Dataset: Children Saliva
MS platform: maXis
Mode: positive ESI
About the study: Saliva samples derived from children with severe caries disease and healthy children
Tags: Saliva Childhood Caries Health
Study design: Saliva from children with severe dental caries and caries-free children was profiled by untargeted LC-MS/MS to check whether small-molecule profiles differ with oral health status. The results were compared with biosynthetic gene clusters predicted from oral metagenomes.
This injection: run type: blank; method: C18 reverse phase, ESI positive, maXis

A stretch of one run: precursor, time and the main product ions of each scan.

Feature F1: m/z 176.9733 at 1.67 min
(106.993, 15%);(114.971, 14%);(117.938, 15%);(125.020, 10%);(128.954, 11%)
(131.070, 9%);(132.005, 10%);(145.047, 10%);(150.012, 13%);(158.004, 100%)
(158.962, 11%);(159.967, 15%);(161.080, 9%);(176.972, 35%)

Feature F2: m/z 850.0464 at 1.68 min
(175.986, 10%);(223.105, 11%);(339.945, 10%);(452.964, 11%);(543.953, 9%)
(547.153, 9%);(652.545, 10%);(675.979, 16%);(676.973, 12%);(693.963, 10%)
(765.970, 9%);(808.007, 100%);(809.010, 18%);(850.050, 38%)

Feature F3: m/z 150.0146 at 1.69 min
(89.063, 12%);(91.061, 7%);(121.966, 7%);(126.999, 9%);(130.966, 6%)
(132.003, 62%);(133.084, 11%);(135.080, 2%);(150.016, 100%)

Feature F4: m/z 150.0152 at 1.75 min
(96.999, 19%);(105.962, 20%);(121.963, 10%);(130.968, 15%);(132.004, 46%)
(132.960, 13%);(133.003, 5%);(133.110, 5%);(150.012, 100%)

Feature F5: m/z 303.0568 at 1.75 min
(178.947, 34%);(190.022, 34%);(194.943, 33%);(195.937, 48%);(208.215, 30%)
(217.957, 100%);(222.056, 49%);(264.122, 40%);(279.087, 46%);(280.090, 52%)
(281.048, 34%);(287.266, 32%);(293.096, 38%);(297.089, 31%)

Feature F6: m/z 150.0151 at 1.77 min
(87.997, 17%);(90.906, 16%);(112.955, 9%);(117.943, 5%);(118.943, 14%)
(121.966, 13%);(122.022, 14%);(122.047, 19%);(125.966, 23%);(131.971, 19%)
(132.005, 88%);(133.926, 20%);(150.015, 100%)

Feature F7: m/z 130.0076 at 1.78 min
(88.987, 41%);(94.064, 53%);(95.052, 61%);(96.961, 55%);(98.017, 67%)
(102.013, 100%);(102.934, 49%);(111.962, 73%);(124.967, 62%);(130.009, 23%)

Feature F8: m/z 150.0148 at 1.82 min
(87.046, 21%);(91.051, 26%);(105.965, 22%);(119.085, 26%);(121.976, 5%)
(123.963, 23%);(127.006, 21%);(132.002, 100%);(144.978, 22%);(150.012, 99%)

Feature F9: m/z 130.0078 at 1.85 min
(124.964, 100%)

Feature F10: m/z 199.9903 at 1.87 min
(88.962, 16%);(115.982, 17%);(116.978, 18%);(128.946, 38%);(137.963, 14%)
(156.982, 13%);(158.005, 58%);(158.961, 100%);(172.015, 14%);(176.046, 14%)
(176.074, 17%);(176.974, 23%);(181.088, 15%);(199.993, 14%)

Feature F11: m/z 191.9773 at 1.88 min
(86.057, 16%);(105.963, 46%);(107.960, 28%);(123.965, 75%);(126.973, 18%)
(128.951, 15%);(133.954, 33%);(142.962, 20%);(146.976, 37%);(149.953, 100%)
(150.933, 27%);(150.946, 23%);(151.948, 43%);(167.958, 48%)

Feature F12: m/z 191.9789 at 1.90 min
(101.951, 24%);(105.964, 15%);(121.978, 14%);(122.970, 20%);(123.969, 27%)
(128.951, 13%);(132.932, 14%);(133.961, 27%);(146.017, 13%);(146.985, 25%)
(149.952, 100%);(151.947, 35%);(167.967, 76%);(169.962, 14%)
